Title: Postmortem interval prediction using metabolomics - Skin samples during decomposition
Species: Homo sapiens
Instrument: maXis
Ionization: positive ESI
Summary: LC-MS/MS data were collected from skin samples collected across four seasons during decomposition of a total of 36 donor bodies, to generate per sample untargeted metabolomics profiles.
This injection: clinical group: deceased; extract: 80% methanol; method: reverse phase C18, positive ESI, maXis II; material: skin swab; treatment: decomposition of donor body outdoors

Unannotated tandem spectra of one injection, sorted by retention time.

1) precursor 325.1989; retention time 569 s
Ion m/z	Int.
139.003	10
163.110	6
199.125	10
215.008	13
233.890	10
259.171	16
261.898	9
325.204	100

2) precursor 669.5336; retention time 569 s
Ion m/z	Int.
94.055	5
197.113	5
227.205	10
228.198	4
323.253	7
325.195	8
356.365	6
365.120	8
371.045	4
422.326	5
667.472	7
667.528	8
667.565	8
669.531	100

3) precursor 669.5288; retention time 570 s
Ion m/z	Int.
225.058	3
228.204	7
229.220	4
233.153	4
273.145	4
298.252	5
309.280	5
365.125	9
387.211	6
388.237	4
604.529	4
667.485	5
667.546	5
669.530	100

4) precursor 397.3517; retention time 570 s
Ion m/z	Int.
81.068	47
100.105	47
145.106	49
149.143	50
161.131	56
192.106	48
211.059	31
214.134	37
271.218	40
287.262	33
289.288	41
337.108	45
379.306	41
395.376	100

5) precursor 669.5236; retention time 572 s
Ion m/z	Int.
227.189	5
228.204	3
233.152	4
296.242	4
325.205	5
365.127	6
383.216	4
385.233	4
665.577	3
666.514	4
666.567	3
667.483	3
667.529	7
669.520	100

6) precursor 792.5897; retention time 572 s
Ion m/z	Int.
101.098	10
137.135	9
147.118	13
199.101	10
227.123	10
227.194	9
231.160	10
261.151	13
309.276	56
485.359	10
491.323	8
790.594	28
790.667	18
792.583	100

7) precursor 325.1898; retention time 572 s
Ion m/z	Int.
92.055	87
123.085	53
215.867	72
244.145	100
261.892	85
307.167	49
323.149	47
323.310	27

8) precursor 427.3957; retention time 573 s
Ion m/z	Int.
95.086	38
121.097	29
149.144	32
173.129	28
175.155	31
177.164	48
189.157	29
203.174	32
205.198	38
206.193	32
233.232	32
259.244	31
409.383	100
410.398	44

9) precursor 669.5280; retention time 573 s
Ion m/z	Int.
203.121	2
211.171	2
227.191	3
236.138	2
251.233	2
261.150	3
272.233	2
303.215	2
325.195	4
366.137	2
653.585	2
667.490	2
667.542	2
669.522	100

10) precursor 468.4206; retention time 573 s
Ion m/z	Int.
121.103	10
123.114	17
125.125	9
133.105	10
137.096	13
137.133	9
161.101	9
175.151	14
177.155	7
213.125	11
289.169	11
290.289	12
315.797	10
468.419	100

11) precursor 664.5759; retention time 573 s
Ion m/z	Int.
97.103	4
117.094	5
227.160	8
227.201	100
228.203	21
265.204	4
343.227	4
365.152	7
389.307	5
646.535	5
661.540	4
664.569	45

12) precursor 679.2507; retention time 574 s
Ion m/z	Int.
283.189	7
283.259	15
284.268	9
337.104	34
338.102	16
365.135	100
366.140	16
367.140	5
379.257	5
380.197	5
416.208	6
676.568	12
677.527	11
677.569	6

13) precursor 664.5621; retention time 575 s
Ion m/z	Int.
133.084	7
183.199	8
215.156	6
227.199	100
228.092	7
228.207	13
229.213	6
411.359	6
439.210	6
465.358	6
495.240	6
551.202	6
607.386	6
664.566	37

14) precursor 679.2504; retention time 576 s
Ion m/z	Int.
197.193	4
283.264	31
284.270	16
337.103	58
338.039	8
338.100	12
363.718	5
365.136	100
366.075	6
366.136	36
367.135	5
676.600	8
677.531	13
677.598	9

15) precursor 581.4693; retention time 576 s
Ion m/z	Int.
81.071	4
127.074	5
174.212	4
183.105	4
209.156	4
261.166	4
262.247	4
265.254	4
267.155	4
369.248	5
411.372	13
562.517	5
566.460	4
581.477	100

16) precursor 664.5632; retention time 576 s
Ion m/z	Int.
181.129	7
185.101	8
227.203	100
228.176	11
228.205	15
269.016	7
327.082	10
365.128	8
383.150	8
406.319	7
413.274	7
551.321	7
622.522	7
664.572	43

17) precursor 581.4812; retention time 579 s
Ion m/z	Int.
133.108	3
250.235	4
250.254	4
253.179	4
262.256	22
263.266	4
267.158	6
280.266	6
395.336	3
544.483	4
562.475	6
562.521	29
563.518	8
581.473	100

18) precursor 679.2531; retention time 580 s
Ion m/z	Int.
283.265	26
284.273	8
285.265	9
337.020	6
337.096	28
338.079	6
338.118	11
338.270	5
365.132	100
366.138	26
676.579	12
677.560	7
677.612	6
677.673	7

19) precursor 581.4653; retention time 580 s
Ion m/z	Int.
134.105	5
173.115	3
229.195	4
250.256	4
251.131	3
261.177	4
262.255	18
264.246	3
280.232	4
280.256	3
562.438	3
562.521	11
563.545	3
581.473	100

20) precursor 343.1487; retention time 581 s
Ion m/z	Int.
105.032	43
163.076	100
164.076	27
165.052	16
181.040	14
283.142	9
306.358	5
309.216	15
324.252	15
341.249	21
341.339	18

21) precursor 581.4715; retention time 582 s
Ion m/z	Int.
97.066	3
229.195	4
250.256	6
262.249	33
263.234	3
280.256	5
300.292	4
532.493	4
544.504	7
562.471	10
562.517	13
563.511	8
579.499	3
581.471	100

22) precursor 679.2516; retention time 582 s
Ion m/z	Int.
165.151	10
207.129	8
279.188	10
283.261	44
284.234	10
284.265	14
285.262	12
290.277	10
337.098	30
365.133	100
366.145	10
395.322	8
551.319	12
676.597	17

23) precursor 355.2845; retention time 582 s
Ion m/z	Int.
111.115	29
178.162	19
213.116	20
222.052	10
243.219	22
317.207	22
351.005	8
355.281	100

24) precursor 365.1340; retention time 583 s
Ion m/z	Int.
138.983	3
197.902	1
243.073	2
243.096	3
263.237	2
345.246	3
353.215	2
363.158	3
365.131	100

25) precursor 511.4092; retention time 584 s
Ion m/z	Int.
109.100	4
227.137	18
227.198	11
228.148	4
234.794	5
245.192	4
254.248	5
271.258	3
282.285	10
357.730	6
509.436	4
509.481	5
509.514	7
511.411	100

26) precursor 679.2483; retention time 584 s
Ion m/z	Int.
229.192	5
283.262	11
284.271	11
337.101	39
337.207	6
338.111	9
344.156	5
365.047	6
365.131	100
366.144	15
367.151	5
395.272	6
677.501	5
677.605	6

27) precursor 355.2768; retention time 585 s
Ion m/z	Int.
111.081	16
153.115	5
355.279	100

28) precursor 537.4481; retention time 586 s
Ion m/z	Int.
161.137	4
194.125	6
198.121	5
205.163	6
228.209	6
255.229	4
262.246	5
273.774	5
337.100	4
354.807	5
364.803	4
391.328	6
471.786	5
537.445	100

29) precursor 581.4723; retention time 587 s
Ion m/z	Int.
177.159	4
263.261	3
264.264	2
280.277	4
281.250	3
316.286	2
325.220	2
381.287	3
476.441	3
517.479	3
564.536	3
578.425	3
579.530	2
581.474	100

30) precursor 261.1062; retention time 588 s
Ion m/z	Int.
184.082	4
184.136	4
215.052	2
215.207	2
225.162	2
261.106	100

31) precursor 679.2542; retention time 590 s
Ion m/z	Int.
283.262	11
337.103	50
338.108	16
365.081	10
365.134	100
366.083	5
366.141	20
676.609	6

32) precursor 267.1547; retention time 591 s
Ion m/z	Int.
173.903	40
191.092	100
250.241	94
265.088	48

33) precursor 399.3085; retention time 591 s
Ion m/z	Int.
99.118	71
125.139	100
127.153	87
161.141	50
217.183	59
218.023	75
221.231	77
299.141	63
357.189	81
369.354	40
379.250	66
397.340	75

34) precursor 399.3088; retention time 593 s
Ion m/z	Int.
153.173	80
175.150	100
261.241	72
295.152	40
338.118	78
380.318	63
384.164	54
397.195	38
397.308	54
397.379	52

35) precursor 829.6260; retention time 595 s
Ion m/z	Int.
108.918	34
233.116	37
273.189	62
310.181	40
331.214	33
417.165	35
446.296	34
453.308	41
456.848	44
509.277	44
825.877	33
827.491	40
827.570	57
827.610	100

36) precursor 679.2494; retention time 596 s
Ion m/z	Int.
337.101	44
338.103	12
365.128	100
366.132	22
367.128	5
472.918	4
